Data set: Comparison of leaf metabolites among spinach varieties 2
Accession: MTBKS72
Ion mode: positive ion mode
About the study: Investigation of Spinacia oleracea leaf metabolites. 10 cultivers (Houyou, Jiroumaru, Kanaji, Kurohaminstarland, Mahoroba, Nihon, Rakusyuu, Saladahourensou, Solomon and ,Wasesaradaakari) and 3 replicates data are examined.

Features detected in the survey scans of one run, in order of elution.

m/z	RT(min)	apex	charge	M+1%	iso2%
1105.536	24.49	3.2e4	-	-	-
215.843	24.49	1.8e4	-	-	-
345.493	24.49	1.4e4	-	-	-
551.352	24.49	1.4e4	-	-	-
394.838	24.52	4.3e4	-	-	-
502.518	24.52	3.2e4	-	-	-
460.662	24.55	2.6e4	-	-	-
359.733	24.55	2.0e4	-	-	-
179.869	24.55	1.3e4	-	-	-
266.233	24.60	2.2e4	-	-	-
394.862	24.63	4.2e4	-	-	-
460.671	24.63	3.3e4	-	-	-
368.538	24.63	3.2e4	-	-	-
539.613	24.63	1.4e4	-	-	-
1097.707	24.63	1.4e4	-	-	-
614.243	24.63	1.3e4	-	-	-
921.309	24.66	3.6e4	-	-	-
1381.913	24.66	3.6e4	-	-	-
1071.463	24.66	2.2e4	2	134	-
1131.376	24.66	2.2e4	1	71	-
994.441	24.66	1.4e4	-	-	-
460.664	24.68	3.1e4	-	-	-
174.373	24.68	2.9e4	-	-	-
812.417	24.68	1.9e4	-	-	-
359.753	24.68	1.7e4	-	-	-
345.503	24.68	1.7e4	-	-	-
327.637	24.68	1.4e4	-	-	-
327.627	24.68	1.3e4	-	-	-
502.559	24.71	4.5e4	-	-	-
425.242	24.71	4.2e4	-	-	-
460.681	24.71	3.9e4	-	-	-
1079.375	24.71	3.3e4	-	-	-
368.543	24.71	2.9e4	-	-	-
345.508	24.71	1.9e4	-	-	-
327.641	24.71	1.6e4	-	-	-
382.030	24.71	1.5e4	-	-	-
223.555	24.71	1.3e4	-	-	-
557.281	24.74	3.9e4	-	-	-
502.553	24.74	3.4e4	-	-	-
994.947	24.74	2.4e4	2	73	-
236.184	24.77	2.3e4	-	-	-
425.236	24.77	1.8e4	-	-	-
460.675	24.79	1.5e4	-	-	-
179.867	24.79	1.4e4	-	-	-
588.259	24.82	1.9e4	-	-	-
552.785	24.84	4.3e4	-	-	-
502.534	24.84	3.0e4	-	-	-
368.531	24.84	2.7e4	-	-	-
539.593	24.84	2.5e4	-	-	-
215.842	24.84	2.0e4	-	-	-
359.738	24.87	2.2e4	-	-	-
179.868	24.90	1.7e4	-	-	-
690.996	24.93	4.0e4	-	-	-
405.207	24.93	1.4e4	-	-	-
269.803	24.96	1.7e4	-	-	-
677.282	24.99	1.8e4	-	-	-
612.209	24.99	1.7e4	-	-	-
215.841	24.99	1.6e4	-	-	-
269.801	25.02	2.1e4	-	-	-
552.776	25.05	4.0e4	-	-	-
541.281	25.05	3.2e4	-	-	-
236.185	25.05	3.0e4	-	-	-
502.526	25.05	2.8e4	-	-	-
394.837	25.05	1.9e4	-	-	-
368.525	25.08	1.8e4	-	-	-
269.799	25.08	1.8e4	-	-	-
460.641	25.08	1.7e4	-	-	-
425.208	25.08	1.6e4	-	-	-
266.233	25.13	1.7e4	-	-	-
1381.895	25.16	3.4e4	-	-	-
781.292	25.16	1.8e4	-	-	-
614.209	25.18	4.4e4	-	-	-
460.659	25.18	2.2e4	-	-	-
692.365	25.18	2.1e4	-	-	-
339.649	25.18	1.5e4	-	-	-
394.847	25.21	3.5e4	-	-	-
460.653	25.21	2.5e4	-	-	-
142.098	25.21	1.5e4	-	-	-
469.354	25.23	1.7e4	-	-	-
269.806	25.23	1.4e4	-	-	-
552.798	25.26	3.6e4	-	-	-
541.281	25.26	3.4e4	-	-	-
611.288	25.29	2.3e4	-	-	-
541.614	25.29	1.6e4	-	-	-
266.233	25.32	1.5e4	-	-	-
179.870	25.35	1.5e4	-	-	-
154.174	25.35	1.4e4	-	-	-
552.814	25.38	4.5e4	-	-	-
763.282	25.38	3.7e4	-	-	-
394.872	25.38	3.5e4	-	-	-
425.247	25.38	2.9e4	-	-	-
460.680	25.38	2.7e4	-	-	-
368.547	25.38	2.2e4	-	-	-
425.237	25.41	2.9e4	-	-	-
325.180	25.41	1.4e4	-	-	-
179.869	25.41	1.4e4	-	-	-
394.859	25.43	3.5e4	-	-	-
460.668	25.43	3.0e4	-	-	-
502.549	25.43	2.9e4	-	-	-
368.536	25.43	2.2e4	-	-	-
789.700	25.46	4.4e4	-	-	-
541.281	25.46	2.8e4	-	-	-
394.866	25.49	3.6e4	-	-	-
460.675	25.49	2.8e4	-	-	-
425.240	25.49	2.7e4	-	-	-
269.798	25.49	1.8e4	-	-	-
368.542	25.49	1.8e4	-	-	-
381.036	25.49	1.6e4	-	-	-
327.633	25.49	1.4e4	-	-	-
1145.396	25.54	3.7e4	1	64	-
425.231	25.54	3.3e4	-	-	-
1078.469	25.54	2.9e4	2	126	-
268.566	25.54	1.5e4	-	-	-
460.660	25.57	3.8e4	-	-	-
368.531	25.57	3.1e4	-	-	-
325.175	25.57	1.4e4	-	-	-
789.686	25.60	4.5e4	-	-	-
425.226	25.60	4.1e4	-	-	-
502.539	25.60	3.9e4	-	-	-
236.185	25.62	2.6e4	-	-	-
266.233	25.65	2.0e4	-	-	-
763.282	25.68	3.5e4	-	-	-
394.841	25.68	2.7e4	-	-	-
552.768	25.68	2.6e4	-	-	-
502.517	25.68	2.0e4	-	-	-
541.615	25.68	1.3e4	-	-	-
690.966	25.70	4.5e4	-	-	-
379.039	25.70	4.1e4	-	-	-
789.673	25.70	3.7e4	-	-	-
552.778	25.73	3.8e4	-	-	-
1381.884	25.73	3.3e4	-	-	-
394.845	25.73	3.3e4	-	-	-
1105.522	25.73	3.0e4	-	-	-
921.278	25.73	2.9e4	-	-	-
359.729	25.73	2.0e4	-	-	-
693.277	25.73	1.9e4	-	-	-
460.650	25.76	2.8e4	-	-	-
502.525	25.76	2.8e4	-	-	-
425.217	25.76	2.7e4	-	-	-
368.520	25.76	2.3e4	-	-	-
345.490	25.76	1.4e4	-	-	-
368.524	25.79	2.0e4	-	-	-
269.805	25.79	2.0e4	-	-	-
179.870	25.79	1.3e4	-	-	-
1381.910	25.82	3.1e4	-	-	-
1120.725	25.85	2.4e4	-	-	-
405.207	25.85	1.7e4	-	-	-
154.174	25.85	1.3e4	-	-	-
502.549	25.88	3.8e4	-	-	-
359.738	25.88	2.3e4	-	-	-
269.800	25.88	1.8e4	-	-	-
551.352	25.88	1.7e4	-	-	-
541.615	25.88	1.6e4	-	-	-
179.869	25.88	1.5e4	-	-	-
765.298	25.91	3.5e4	-	-	-
269.802	25.91	2.1e4	-	-	-
345.496	25.91	1.7e4	-	-	-
425.220	25.93	2.9e4	-	-	-
502.532	25.93	2.7e4	-	-	-
381.036	25.93	1.7e4	-	-	-
614.234	25.93	1.7e4	-	-	-
789.666	25.96	3.6e4	-	-	-
236.185	25.96	2.7e4	-	-	-
812.416	25.96	2.5e4	-	-	-
359.734	25.96	2.4e4	-	-	-
539.605	25.96	2.2e4	-	-	-
539.583	25.99	1.9e4	-	-	-
469.354	25.99	1.5e4	-	-	-
789.699	26.02	4.5e4	-	-	-
394.859	26.02	3.9e4	-	-	-
502.541	26.02	3.5e4	-	-	-
425.231	26.02	3.4e4	-	-	-
460.666	26.02	3.4e4	-	-	-
921.300	26.02	3.3e4	-	-	-
1105.557	26.02	3.3e4	-	-	-
368.534	26.02	2.9e4	-	-	-
215.843	26.02	1.8e4	-	-	-
345.502	26.02	1.8e4	-	-	-
394.864	26.11	3.1e4	-	-	-
502.552	26.11	2.9e4	-	-	-
460.674	26.11	2.5e4	-	-	-
327.622	26.11	1.5e4	-	-	-
789.667	26.14	4.0e4	-	-	-
1119.518	26.14	3.4e4	1	63	-
425.213	26.14	2.8e4	-	-	-
679.369	26.14	2.7e4	-	-	-
394.841	26.17	3.1e4	-	-	-
377.217	26.17	2.2e4	-	-	-
345.488	26.17	1.6e4	-	-	-
394.847	26.20	3.3e4	-	-	-
345.492	26.20	1.4e4	-	-	-
541.281	26.23	3.3e4	-	-	-
552.773	26.26	4.1e4	-	-	-
460.647	26.26	2.6e4	-	-	-
539.609	26.26	1.6e4	-	-	-
1381.914	26.29	3.5e4	-	-	-
789.681	26.32	4.2e4	-	-	-
921.287	26.32	3.2e4	-	-	-
359.741	26.32	1.9e4	-	-	-
325.172	26.32	1.4e4	-	-	-
